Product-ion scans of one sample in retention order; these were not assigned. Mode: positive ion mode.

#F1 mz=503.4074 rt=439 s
质荷比;相对强度
209.0805;49
283.3383;52
463.3856;51
501.3755;1000
503.4051;120

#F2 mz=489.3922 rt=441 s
质荷比;相对强度
447.3432;59
487.3600;1000
489.3918;687

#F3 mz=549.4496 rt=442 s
质荷比;相对强度
149.1347;17
219.2101;14
298.3457;15
307.2245;27
310.3052;23
315.2282;21
316.2285;14
328.3180;38
507.4032;45
508.4069;20
546.4088;79
547.3176;17
547.3607;26
547.4314;20
549.4490;1000

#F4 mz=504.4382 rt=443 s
质荷比;相对强度
197.0831;52
240.2276;57
254.2485;56
501.3770;618
502.3787;483
504.4410;1000

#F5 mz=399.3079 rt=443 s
质荷比;相对强度
284.2902;71
340.3556;157
341.3627;86
396.4185;1000
397.4228;647
399.3078;624

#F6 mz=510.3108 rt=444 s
质荷比;相对强度
240.2264;24
248.1630;592
249.1662;125
256.2618;39
398.1848;85
510.3111;1000

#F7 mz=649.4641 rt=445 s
质荷比;相对强度
197.0768;21
251.1229;89
265.1396;325
266.1463;37
267.1549;22
379.2065;301
380.2115;60
381.2215;24
407.3167;54
408.3137;18
521.3806;117
522.3894;32
646.4995;33
647.4390;25
647.4843;29
649.4639;1000

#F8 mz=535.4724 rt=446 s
质荷比;相对强度
262.2127;53
327.2273;86
532.3926;104
532.4698;1000
533.3858;75
533.4736;711

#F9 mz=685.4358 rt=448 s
质荷比;相对强度
267.1164;16
683.5328;20
683.6050;20
685.4357;1000

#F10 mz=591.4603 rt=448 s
质荷比;相对强度
165.0888;10
179.1005;8
253.1774;8
307.1949;13
321.2039;101
322.2038;25
335.2119;8
407.3130;80
408.3218;17
435.3426;40
436.3441;7
449.3608;78
450.3642;22
532.4686;12
588.4917;8
589.4355;178
591.4601;1000

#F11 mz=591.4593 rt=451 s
质荷比;相对强度
149.1300;19
195.0971;21
263.2324;24
285.0049;18
295.2246;16
299.0536;21
307.1862;51
308.1877;23
321.2066;67
322.2095;25
407.3122;84
408.3185;25
419.3161;24
477.3931;63
478.3995;18
588.4967;41
589.4396;368
591.4590;1000

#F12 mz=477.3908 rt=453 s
质荷比;相对强度
207.1283;34
419.2144;23
435.3417;114
436.3502;37
474.3447;110
475.2745;33
475.3341;51
477.3913;1000

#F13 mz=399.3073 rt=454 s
质荷比;相对强度
197.0770;79
209.0813;42
309.1708;40
341.0950;41
354.3686;112
355.3712;83
396.4205;81
397.4228;82
399.3085;1000

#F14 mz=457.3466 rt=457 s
质荷比;相对强度
457.2759;54
457.3465;1000

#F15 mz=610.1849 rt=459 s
质荷比;相对强度
147.0642;65
149.0431;167
167.0537;203
221.0832;175
225.0404;53
239.0936;422
240.0946;110
241.0920;46
266.9978;121
281.0511;116
285.0086;426
286.0096;94
287.0068;55
299.0604;412
300.0611;114
301.0587;59
303.0196;45
344.9753;75
355.0692;1000
356.0699;340
357.0672;200
373.0791;51
400.9838;95
415.0361;110
416.0378;40
418.9951;157
419.9957;71

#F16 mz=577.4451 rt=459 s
质荷比;相对强度
307.1870;262
308.1906;43
407.3125;110
408.3184;28
575.4117;62
577.4440;1000

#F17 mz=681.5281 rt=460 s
质荷比;相对强度
397.2569;40
397.3131;24
411.2716;440
412.2793;158
678.4457;25
678.4929;56
679.5569;36
681.5297;1000

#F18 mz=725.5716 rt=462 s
质荷比;相对强度
455.3129;949
456.3163;256
457.3230;52
473.3251;116
474.3231;45
725.5697;1000

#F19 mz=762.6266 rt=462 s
质荷比;相对强度
245.1515;105
319.2423;45
337.2523;161
338.2549;63
355.2636;201
356.2648;59
397.3099;1000
398.3134;299
415.3223;96

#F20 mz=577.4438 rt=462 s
质荷比;相对强度
293.1722;50
307.1860;232
308.1877;42
407.3135;89
408.3186;33
421.3244;27
535.4069;29
575.3338;32
575.4173;594
577.4448;1000

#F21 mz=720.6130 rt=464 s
质荷比;相对强度
161.1304;57
199.1439;84
213.1635;63
245.1529;160
246.1522;55
337.2512;311
355.2615;414
356.2698;88
373.2752;62
397.3127;1000
398.3165;279
455.3140;527
473.3165;84
551.3295;64
663.4503;74
717.5150;75
717.5677;68

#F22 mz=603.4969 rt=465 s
质荷比;相对强度
561.4522;67
562.4518;21
563.4613;8
601.4858;6
603.4968;1000

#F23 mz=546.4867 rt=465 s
质荷比;相对强度
282.2775;165
546.4880;1000

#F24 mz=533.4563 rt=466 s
质荷比;相对强度
163.1493;71
219.2097;50
265.2509;86
282.2814;112
531.2500;42
531.3879;1000
533.4630;527

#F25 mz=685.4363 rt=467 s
质荷比;相对强度
685.4362;1000

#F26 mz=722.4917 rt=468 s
质荷比;相对强度
439.2015;88
495.2650;462
496.2676;157
551.3293;496
552.3312;177
553.3356;41
607.3908;492
608.3943;202
609.3989;48
663.4551;352
664.4570;144
685.4358;1000
686.4399;212

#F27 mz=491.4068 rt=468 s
质荷比;相对强度
226.2131;71
449.3545;52
488.3609;191
489.3432;86
491.4066;1000

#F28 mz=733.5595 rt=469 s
质荷比;相对强度
495.2806;9
730.5622;10
731.5432;12
733.5575;1000

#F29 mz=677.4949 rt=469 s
质荷比;相对强度
237.1129;21
251.1198;39
293.1721;207
294.1727;44
365.1936;44
407.2393;138
407.3160;26
408.2440;53
408.3227;21
439.1967;61
495.2669;154
496.2704;41
521.3817;92
522.3857;33
551.3287;216
552.3322;56
607.3928;162
608.3923;86
635.4525;56
636.4467;39
663.4533;116
664.4550;41
674.5812;17
675.4682;23
675.5114;29
677.4965;1000

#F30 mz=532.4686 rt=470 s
质荷比;相对强度
240.2326;159
262.2131;114
321.2816;42
492.4119;39
517.4947;77
529.3933;43
532.4717;1000

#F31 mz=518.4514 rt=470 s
质荷比;相对强度
198.1776;39
211.0954;36
226.2155;83
248.2003;116
282.2754;84
475.3793;52
515.3521;37
516.4543;45
518.4515;1000

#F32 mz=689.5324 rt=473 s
质荷比;相对强度
147.0606;14
149.0427;12
239.0921;21
311.1490;18
357.0728;16
359.0297;12
361.0233;33
362.0255;23
431.0829;17
686.4390;83
687.3510;12
687.4473;28
689.5310;1000

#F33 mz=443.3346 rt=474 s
质荷比;相对强度
195.0974;26
237.1082;32
443.3330;1000

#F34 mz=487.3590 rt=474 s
质荷比;相对强度
485.3338;42
487.3616;1000

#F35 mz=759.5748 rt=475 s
质荷比;相对强度
267.1126;29
756.5845;39
757.6006;41
757.6508;47
759.5754;1000

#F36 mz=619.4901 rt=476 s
质荷比;相对强度
179.1012;6
193.1181;8
205.0825;6
211.1287;5
283.2613;7
293.2395;10
335.2163;9
349.2338;99
350.2415;11
363.2495;14
367.2445;6
407.3129;12
435.3433;63
436.3462;15
449.3602;59
450.3592;21
463.3755;59
464.3796;18
475.9954;7
477.3905;19
477.9919;10
540.0069;21
558.0157;8
574.4488;8
575.4525;6
616.4998;50
617.4768;76
619.4900;1000

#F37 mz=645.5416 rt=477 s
质荷比;相对强度
321.2393;1000
322.2444;271
643.4791;109
643.5371;155
643.5929;208

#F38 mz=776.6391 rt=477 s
质荷比;相对强度
159.1157;41
227.1420;73
319.2411;64
337.2514;207
338.2544;62
397.3107;141
411.3254;1000
412.3288;300
413.3344;56
429.3362;87

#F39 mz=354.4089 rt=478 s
质荷比;相对强度
354.4099;1000

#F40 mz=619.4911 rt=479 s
质荷比;相对强度
295.2232;64
345.2763;47
349.2346;60
407.3111;70
477.3874;42
617.5110;1000
619.4911;656

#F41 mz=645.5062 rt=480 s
质荷比;相对强度
255.1224;33
309.2005;20
310.2054;27
323.2196;76
324.2216;26
377.2607;30
391.2788;50
447.3463;24
448.3569;24
475.3745;74
489.3896;27
490.3810;24
501.3911;26
515.4047;45
642.5928;28
643.4864;55
643.5341;50
645.5059;1000

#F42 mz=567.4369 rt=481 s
质荷比;相对强度
209.0742;151
282.2700;128
293.1324;139
299.1932;740
300.2001;143
313.2032;227
315.2296;195
323.1458;154
324.3222;309
565.2760;131
565.3288;156
565.4815;1000
567.4450;208

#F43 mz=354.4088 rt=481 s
质荷比;相对强度
265.1423;33
298.3484;59
354.4081;1000

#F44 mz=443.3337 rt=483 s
质荷比;相对强度
225.0391;45
443.3345;1000

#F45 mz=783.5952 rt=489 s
质荷比;相对强度
223.0884;19
781.7340;20
783.5984;1000

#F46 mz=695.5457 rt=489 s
质荷比;相对强度
693.4738;26
695.5446;1000

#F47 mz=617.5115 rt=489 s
质荷比;相对强度
347.2554;456
348.2589;106
540.0154;64
615.4919;45
617.5111;1000

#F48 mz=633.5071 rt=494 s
质荷比;相对强度
179.0970;8
293.1666;12
293.2400;7
361.2636;12
363.2503;121
364.2562;18
435.3434;39
436.3415;8
449.3582;39
450.3653;9
463.3741;79
464.3756;22
477.3963;49
478.3904;8
479.3946;10
491.4077;16
630.5206;21
631.5201;37
633.5066;1000

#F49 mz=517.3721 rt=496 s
质荷比;相对强度
181.0820;58
237.1151;35
515.3595;101
517.3724;1000

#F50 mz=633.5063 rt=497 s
质荷比;相对强度
195.0997;40
295.2300;47
309.2385;125
345.2748;83
359.3058;39
363.2474;97
364.2491;41
491.4070;147
492.4249;38
630.5029;50
631.5292;943
633.5092;1000

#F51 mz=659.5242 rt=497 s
质荷比;相对强度
197.0747;29
319.1540;25
337.2367;80
391.2818;36
405.3004;40
407.3073;25
475.3760;24
489.3893;62
503.4081;38
656.5778;34
657.5692;29
657.6168;26
659.5226;1000

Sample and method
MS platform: maXis
This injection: run type: standard; material: synthetic acyl ester mixture with fatty acid C17:0; method: LC-MS/MS, maXis Q-ToF, positive mode
Project: Synthetic mixtures of acyl esters
